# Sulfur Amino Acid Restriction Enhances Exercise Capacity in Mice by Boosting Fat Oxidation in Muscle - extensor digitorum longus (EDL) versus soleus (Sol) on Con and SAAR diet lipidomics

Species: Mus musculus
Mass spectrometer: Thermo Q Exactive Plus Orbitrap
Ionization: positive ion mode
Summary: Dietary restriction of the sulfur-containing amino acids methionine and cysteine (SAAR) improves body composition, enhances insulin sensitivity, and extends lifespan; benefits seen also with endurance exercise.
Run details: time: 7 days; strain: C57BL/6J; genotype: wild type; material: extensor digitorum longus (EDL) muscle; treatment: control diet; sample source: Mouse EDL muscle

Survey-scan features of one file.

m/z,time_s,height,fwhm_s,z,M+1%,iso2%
878.781,1080,2.5e5,21,1,66,-
437.472,1080,2.3e5,20,-,-,-
798.641,1080,2.3e5,7,-,-,-
978.833,1080,2.0e5,7,-,-,-
954.776,1081,1.1e6,38,1,63,-
942.812,1081,5.1e5,28,-,-,-
527.483,1081,4.9e5,11,-,-,-
626.572,1081,4.7e5,13,1,56,-
790.838,1081,3.3e5,13,1,71,-
613.448,1081,3.2e5,24,1,45,-
894.776,1081,2.8e5,21,1,64,-
512.504,1081,2.4e5,8,-,-,-
991.873,1081,2.3e5,29,-,-,-
960.823,1082,2.0e6,13,1,60,-
722.630,1082,2.0e6,10,1,46,10
918.922,1082,3.6e5,50,1,73,-
615.498,1082,2.4e5,40,-,-,-
897.755,1084,6.7e5,14,1,71,-
570.546,1084,3.9e5,8,-,-,-
553.520,1084,2.4e5,7,-,-,-
705.603,1084,2.4e5,7,-,-,-
830.726,1084,2.4e5,22,-,-,-
583.426,1085,7.1e5,10,1,43,-
840.766,1085,6.5e5,14,1,59,-
754.693,1085,5.9e5,11,1,51,-
956.828,1085,5.8e5,15,1,63,-
740.677,1085,3.4e5,8,-,-,-
773.650,1085,3.1e5,8,-,-,-
795.475,1085,2.4e5,11,-,-,-
842.723,1085,2.2e5,11,-,-,-
529.462,1086,2.8e5,8,-,-,-
768.710,1086,2.2e5,8,-,-,-
883.781,1088,9.6e5,11,1,27,-
980.792,1088,6.3e5,27,1,53,-
584.562,1088,3.8e5,14,-,-,-
904.797,1088,3.4e5,17,1,66,-
958.808,1089,1.3e6,15,1,60,-
920.793,1089,6.1e5,17,1,62,-
968.829,1089,4.9e5,18,1,77,-
738.663,1089,4.0e5,6,1,73,-
